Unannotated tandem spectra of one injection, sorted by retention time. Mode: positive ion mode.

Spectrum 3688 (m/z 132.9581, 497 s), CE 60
56.942/12, 59.930/5, 68.982/21, 72.937/8, 86.993/63, 90.948/8, 91.024/5, 101.008/4, 104.964/5, 105.003/100, 118.967/3, 119.019/28, 122.974/3, 123.014/20

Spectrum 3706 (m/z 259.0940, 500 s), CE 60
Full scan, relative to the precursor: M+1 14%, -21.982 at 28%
55.054/56, 69.070/92, 79.055/30, 83.085/40, 84.960/48, 91.054/71, 93.070/69, 95.086/34, 103.949/36, 104.878/32, 111.081/61, 115.054/51, 121.102/40, 139.038/33, 149.869/36, 165.070/100, 180.864/40, 237.111/40

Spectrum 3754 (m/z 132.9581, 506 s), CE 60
55.935/2, 56.942/15, 59.930/3, 68.982/22, 72.937/8, 86.993/64, 90.948/8, 91.024/6, 101.008/4, 104.963/7, 105.003/100, 118.968/3, 119.019/28, 122.974/3, 123.014/19

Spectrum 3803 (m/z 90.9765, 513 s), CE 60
59.049/42, 61.028/100, 62.982/49, 65.039/56, 65.098/31

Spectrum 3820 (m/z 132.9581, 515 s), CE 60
56.942/12, 59.930/3, 68.982/22, 72.937/8, 86.993/64, 90.948/8, 91.024/6, 101.008/3, 104.964/6, 105.003/100, 109.035/2, 118.968/3, 119.019/30, 122.974/3, 123.014/19

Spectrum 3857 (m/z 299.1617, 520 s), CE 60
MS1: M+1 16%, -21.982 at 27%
56.965/5, 57.070/3, 67.054/7, 69.070/6, 79.054/5, 84.959/5, 91.054/5, 93.070/3, 95.085/4, 98.975/8, 109.101/3, 116.986/3, 187.037/4, 192.248/3, 214.110/8, 239.044/4, 243.098/6, 299.160/100

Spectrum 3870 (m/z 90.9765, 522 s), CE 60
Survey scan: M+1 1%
53.960/29, 59.049/51, 61.029/96, 62.982/100, 65.038/63, 79.053/31, 86.999/39

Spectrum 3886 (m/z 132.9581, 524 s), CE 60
56.942/17, 59.930/4, 68.982/26, 72.937/9, 86.993/71, 90.948/7, 91.024/5, 101.008/4, 104.964/5, 105.003/100, 109.035/3, 118.968/3, 119.019/32, 122.974/3, 123.014/21

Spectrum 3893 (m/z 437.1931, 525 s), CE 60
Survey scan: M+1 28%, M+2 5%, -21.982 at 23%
303.120/2, 437.194/100

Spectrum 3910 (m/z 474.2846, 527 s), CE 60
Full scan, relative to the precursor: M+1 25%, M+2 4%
60.081/100

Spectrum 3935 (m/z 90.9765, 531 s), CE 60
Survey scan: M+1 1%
59.049/100, 61.028/97, 62.982/68, 65.039/82

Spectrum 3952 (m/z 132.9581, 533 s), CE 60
56.942/12, 59.930/3, 68.982/22, 72.937/8, 86.993/65, 90.948/7, 91.024/5, 101.008/4, 104.963/5, 105.003/100, 109.035/2, 119.019/31, 122.974/2, 123.014/17

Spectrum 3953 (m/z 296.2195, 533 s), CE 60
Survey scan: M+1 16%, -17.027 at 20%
55.054/6, 56.965/2, 67.054/6, 69.070/5, 79.054/6, 81.070/4, 83.049/2, 84.960/6, 91.054/6, 105.070/3, 250.925/3, 264.193/5, 280.709/3, 296.220/100

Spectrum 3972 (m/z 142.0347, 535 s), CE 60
55.934/8, 56.942/54, 59.930/6, 64.927/14, 68.982/25, 72.937/33, 82.014/7, 86.993/62, 90.948/20, 100.024/45, 105.003/100, 113.964/31, 118.035/20, 118.967/6, 119.019/13, 123.014/14, 128.019/52, 131.974/21

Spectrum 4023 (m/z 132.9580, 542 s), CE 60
56.942/9, 59.930/3, 68.982/23, 72.937/7, 86.993/60, 90.948/6, 91.024/4, 101.008/3, 104.964/4, 105.003/100, 109.035/2, 118.968/2, 119.019/30, 122.974/2, 123.014/20

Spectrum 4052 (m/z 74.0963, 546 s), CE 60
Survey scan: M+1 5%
56.050/1, 74.097/100

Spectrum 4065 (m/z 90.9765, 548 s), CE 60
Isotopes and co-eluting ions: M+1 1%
59.049/52, 61.029/95, 62.982/100, 65.039/72, 81.027/36

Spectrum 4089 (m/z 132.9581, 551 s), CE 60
56.942/9, 59.930/3, 68.982/22, 72.937/6, 86.993/64, 90.948/6, 91.024/5, 101.009/4, 104.963/4, 105.003/100, 118.967/2, 119.019/30, 123.014/17

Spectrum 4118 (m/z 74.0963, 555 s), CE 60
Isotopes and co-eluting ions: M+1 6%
56.050/1, 74.097/100

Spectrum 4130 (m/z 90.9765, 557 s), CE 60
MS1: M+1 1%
59.049/81, 61.029/52, 62.982/72, 65.039/100, 78.043/29

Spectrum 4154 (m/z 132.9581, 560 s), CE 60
56.942/9, 59.930/3, 68.982/22, 72.937/5, 86.993/67, 90.948/5, 91.024/5, 101.008/4, 104.963/3, 105.003/100, 109.035/2, 118.967/2, 119.019/29, 123.014/17

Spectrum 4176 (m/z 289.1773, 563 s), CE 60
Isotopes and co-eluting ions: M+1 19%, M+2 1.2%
90.977/3, 201.089/100

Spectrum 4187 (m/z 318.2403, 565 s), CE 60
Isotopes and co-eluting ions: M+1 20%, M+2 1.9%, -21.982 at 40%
60.044/3, 88.076/2, 91.054/4, 117.946/2, 128.893/2, 283.711/2, 290.345/2, 312.389/2, 318.241/100

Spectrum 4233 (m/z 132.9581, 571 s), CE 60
56.942/8, 59.930/3, 68.982/24, 72.937/6, 86.993/65, 90.948/5, 91.024/6, 101.008/3, 104.964/4, 105.003/100, 109.035/2, 119.019/31, 123.014/19

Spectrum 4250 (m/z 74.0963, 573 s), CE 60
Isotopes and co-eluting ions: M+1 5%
56.050/1, 74.097/100

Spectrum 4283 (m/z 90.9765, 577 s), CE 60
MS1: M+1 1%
59.049/96, 61.028/26, 62.982/100, 65.039/84, 80.979/30, 90.977/46

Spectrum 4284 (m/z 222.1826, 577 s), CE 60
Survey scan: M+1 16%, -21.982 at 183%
82.049/53, 84.960/100, 87.044/54, 91.055/66, 104.069/51, 125.107/56, 222.185/57

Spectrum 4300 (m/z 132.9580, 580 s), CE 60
56.942/7, 59.930/2, 68.982/17, 72.937/5, 86.993/51, 90.948/5, 91.024/5, 101.008/3, 104.963/3, 105.003/100, 109.035/3, 118.967/2, 119.019/29, 123.014/21

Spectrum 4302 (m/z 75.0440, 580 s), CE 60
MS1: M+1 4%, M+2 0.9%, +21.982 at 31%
53.977/1, 75.044/100

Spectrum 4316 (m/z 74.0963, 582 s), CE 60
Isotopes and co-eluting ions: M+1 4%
56.050/1, 74.097/100

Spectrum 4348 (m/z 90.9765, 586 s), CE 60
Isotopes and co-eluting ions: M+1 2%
59.049/87, 61.028/39, 62.982/86, 65.039/100

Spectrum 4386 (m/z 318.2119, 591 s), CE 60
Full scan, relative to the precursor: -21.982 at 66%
60.044/3, 60.081/4, 91.054/4, 109.023/3, 133.892/3, 318.212/100

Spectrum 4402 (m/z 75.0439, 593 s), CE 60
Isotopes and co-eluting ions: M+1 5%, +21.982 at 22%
74.988/1, 75.044/100, 75.100/38

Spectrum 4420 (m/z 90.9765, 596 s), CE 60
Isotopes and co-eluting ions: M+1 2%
59.049/78, 61.029/61, 62.982/100, 65.039/80

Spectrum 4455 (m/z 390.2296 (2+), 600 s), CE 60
83.011/2, 84.159/3, 84.165/3, 111.042/4, 127.036/2, 155.068/3, 171.063/2, 199.095/2, 243.121/2, 331.174/2, 390.230/11, 757.472/100, 758.474/11

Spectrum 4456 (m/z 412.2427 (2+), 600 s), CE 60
83.010/2, 89.050/2, 89.056/4, 91.462/2, 111.042/4, 127.037/3, 155.068/3, 171.063/3, 199.094/4, 215.088/2, 287.147/4, 375.201/2, 412.243/49, 801.498/100, 802.502/15

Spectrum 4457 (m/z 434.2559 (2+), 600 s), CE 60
83.010/2, 89.060/3, 93.070/2, 93.948/3, 105.044/2, 111.042/4, 121.065/3, 155.068/4, 171.062/2, 199.094/2, 243.122/2, 287.146/2, 331.172/2, 419.224/2, 434.257/100, 507.276/2, 845.524/77, 846.528/12

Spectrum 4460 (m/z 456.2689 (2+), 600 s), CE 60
73.028/1, 89.060/2, 91.461/1, 95.049/1, 98.833/1, 98.841/1, 111.042/2, 114.066/1, 121.065/2, 155.068/2, 199.094/2, 243.121/1, 271.153/1, 287.146/2, 456.270/100, 463.254/1, 889.550/41, 890.554/7

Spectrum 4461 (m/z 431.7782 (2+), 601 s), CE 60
89.060/25, 91.054/7, 111.042/7, 118.078/6, 121.065/13, 133.086/9, 407.205/6, 481.261/7, 525.286/10, 569.316/10, 669.419/12, 713.447/12, 733.399/100, 734.401/10, 757.471/6, 801.498/7, 845.525/46, 846.529/7

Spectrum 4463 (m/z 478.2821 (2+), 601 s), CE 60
73.028/1, 83.010/1, 89.060/2, 91.462/1, 95.049/1, 111.042/1, 119.569/2, 121.065/1, 155.068/1, 199.094/1, 243.121/1, 287.148/1, 331.174/1, 419.226/1, 478.283/100, 507.278/1, 933.577/23, 934.579/4

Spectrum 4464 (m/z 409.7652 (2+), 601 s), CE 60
57.070/90, 89.060/15, 91.054/4, 111.042/7, 118.078/3, 121.065/6, 133.086/4, 155.068/5, 199.095/5, 407.204/4, 481.263/6, 525.288/5, 625.394/6, 669.422/10, 689.373/100, 690.376/11, 801.498/75, 802.507/11

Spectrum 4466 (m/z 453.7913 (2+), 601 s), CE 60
89.060/37, 91.054/10, 91.461/10, 111.042/8, 121.065/16, 133.086/13, 407.206/9, 451.232/9, 525.289/12, 569.316/16, 613.340/11, 669.417/7, 713.446/18, 757.474/16, 777.426/100, 778.432/11, 845.523/16, 889.551/34

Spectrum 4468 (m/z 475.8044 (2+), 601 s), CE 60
89.060/47, 91.054/9, 121.065/15, 133.086/17, 233.190/9, 407.205/15, 451.230/14, 525.291/9, 569.314/19, 613.340/20, 657.369/15, 713.445/13, 757.476/20, 801.497/18, 821.451/100, 822.457/12, 889.549/30, 933.574/21

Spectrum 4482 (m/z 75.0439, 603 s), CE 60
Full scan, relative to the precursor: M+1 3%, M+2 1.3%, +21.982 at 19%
75.044/100, 75.100/31

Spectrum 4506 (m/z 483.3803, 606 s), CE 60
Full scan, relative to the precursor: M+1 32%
53.706/2, 53.709/3, 120.844/2, 483.382/100

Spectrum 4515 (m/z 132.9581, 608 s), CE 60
56.942/6, 59.930/3, 68.982/26, 72.937/3, 86.993/68, 90.948/3, 91.024/6, 101.009/5, 104.964/3, 105.003/100, 109.035/2, 119.019/31, 123.014/17

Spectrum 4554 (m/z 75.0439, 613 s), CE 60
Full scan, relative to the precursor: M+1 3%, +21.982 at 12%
75.044/100, 75.100/31

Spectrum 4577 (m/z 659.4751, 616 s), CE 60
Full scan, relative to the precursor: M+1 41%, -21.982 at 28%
73.271/3, 73.276/4, 164.867/2, 659.476/100

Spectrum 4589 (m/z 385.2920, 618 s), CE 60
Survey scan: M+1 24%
96.323/2, 385.293/100

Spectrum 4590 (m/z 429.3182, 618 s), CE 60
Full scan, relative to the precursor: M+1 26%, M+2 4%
107.329/2, 429.319/100

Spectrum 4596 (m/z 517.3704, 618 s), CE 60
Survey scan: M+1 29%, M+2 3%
57.483/3, 57.486/3, 129.342/1, 429.373/1, 517.372/100

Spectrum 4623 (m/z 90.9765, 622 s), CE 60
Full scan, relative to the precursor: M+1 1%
59.049/67, 62.982/100, 65.039/24, 90.977/29

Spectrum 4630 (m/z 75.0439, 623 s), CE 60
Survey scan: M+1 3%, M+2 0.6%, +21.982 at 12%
74.988/1, 75.044/100, 75.100/29

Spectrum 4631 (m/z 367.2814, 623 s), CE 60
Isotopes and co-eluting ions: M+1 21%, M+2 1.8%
56.965/1, 67.054/1, 69.070/1, 81.070/2, 84.931/1, 91.054/2, 257.189/1, 367.282/100

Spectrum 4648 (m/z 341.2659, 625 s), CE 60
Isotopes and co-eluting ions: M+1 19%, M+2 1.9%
90.977/1, 341.267/100

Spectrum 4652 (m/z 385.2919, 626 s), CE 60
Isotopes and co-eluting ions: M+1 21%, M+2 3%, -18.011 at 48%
81.070/1, 90.977/1, 385.293/100

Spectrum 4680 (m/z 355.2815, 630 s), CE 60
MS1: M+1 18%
88.820/1, 355.282/100

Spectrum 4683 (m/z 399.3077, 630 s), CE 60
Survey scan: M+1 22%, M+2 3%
99.826/1, 399.309/100

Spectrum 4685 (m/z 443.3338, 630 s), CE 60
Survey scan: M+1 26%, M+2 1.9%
261.131/1, 443.335/100

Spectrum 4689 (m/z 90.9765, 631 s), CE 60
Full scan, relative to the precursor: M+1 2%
59.049/100, 61.028/23, 62.982/75, 65.039/33

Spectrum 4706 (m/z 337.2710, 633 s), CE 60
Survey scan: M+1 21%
51.940/8, 55.054/8, 57.070/6, 67.054/18, 79.054/7, 81.070/24, 84.960/22, 91.054/14, 93.070/8, 95.085/15, 109.102/10, 124.887/7, 154.198/7, 156.886/8, 255.074/8, 337.272/100

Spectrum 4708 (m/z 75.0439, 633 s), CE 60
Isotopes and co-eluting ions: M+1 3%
74.988/1, 75.044/100, 75.100/25

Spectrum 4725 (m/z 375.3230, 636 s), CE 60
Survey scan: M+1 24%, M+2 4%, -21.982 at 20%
56.965/2, 67.054/1, 81.070/1, 84.960/2, 86.119/1, 90.977/2, 95.086/1, 102.018/1, 109.101/1, 277.811/2, 309.338/1, 363.388/1, 375.324/100

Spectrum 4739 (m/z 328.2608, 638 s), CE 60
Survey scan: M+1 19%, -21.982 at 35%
60.081/5, 168.068/5, 226.081/7, 328.262/100

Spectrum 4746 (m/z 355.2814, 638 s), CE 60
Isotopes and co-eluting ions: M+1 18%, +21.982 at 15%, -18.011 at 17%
55.054/1, 57.070/1, 67.054/1, 79.054/1, 81.070/2, 83.085/1, 93.070/1, 95.086/1, 259.962/1, 355.282/100

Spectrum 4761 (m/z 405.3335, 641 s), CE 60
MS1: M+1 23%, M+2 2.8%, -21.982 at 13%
56.965/4, 67.054/5, 84.960/6, 95.086/3, 109.101/3, 112.034/3, 124.927/3, 170.077/4, 173.128/4, 217.130/3, 405.335/100

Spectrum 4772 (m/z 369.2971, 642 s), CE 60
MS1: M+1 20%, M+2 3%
88.076/2, 369.298/100

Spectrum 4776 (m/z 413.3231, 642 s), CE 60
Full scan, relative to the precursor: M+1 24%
189.016/1, 301.141/2, 353.213/1, 413.324/100

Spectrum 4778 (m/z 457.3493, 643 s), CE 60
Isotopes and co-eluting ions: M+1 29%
50.814/2, 50.817/3, 114.336/2, 457.351/100

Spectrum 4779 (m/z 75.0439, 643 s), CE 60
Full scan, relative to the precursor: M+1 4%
75.044/100, 75.100/21

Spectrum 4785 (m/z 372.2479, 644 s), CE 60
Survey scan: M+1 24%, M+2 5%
90.977/100, 304.262/8

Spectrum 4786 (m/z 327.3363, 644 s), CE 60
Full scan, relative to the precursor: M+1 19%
55.054/72, 57.070/88, 63.883/37, 67.054/46, 69.070/100, 81.070/95, 83.085/55, 89.060/64, 100.076/46, 135.001/43, 166.016/47, 295.923/59

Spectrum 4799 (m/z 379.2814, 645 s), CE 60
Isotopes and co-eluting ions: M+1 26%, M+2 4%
56.965/3, 67.054/4, 79.054/4, 81.070/4, 91.054/3, 96.912/4, 105.070/7, 217.878/4, 253.022/5, 379.284/100

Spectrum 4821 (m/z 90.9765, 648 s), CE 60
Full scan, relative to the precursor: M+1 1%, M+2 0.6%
59.049/100, 62.982/94, 65.038/45, 70.951/29, 74.000/31, 88.973/30

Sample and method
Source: Cormus domestica
MS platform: Thermo Q Exactive Orbitrap
Time: T3 (ripening stage 3)
Extract: ethanol:water 4:1
Material: fruit
Method: positive mode, data-dependent top5 MS2
This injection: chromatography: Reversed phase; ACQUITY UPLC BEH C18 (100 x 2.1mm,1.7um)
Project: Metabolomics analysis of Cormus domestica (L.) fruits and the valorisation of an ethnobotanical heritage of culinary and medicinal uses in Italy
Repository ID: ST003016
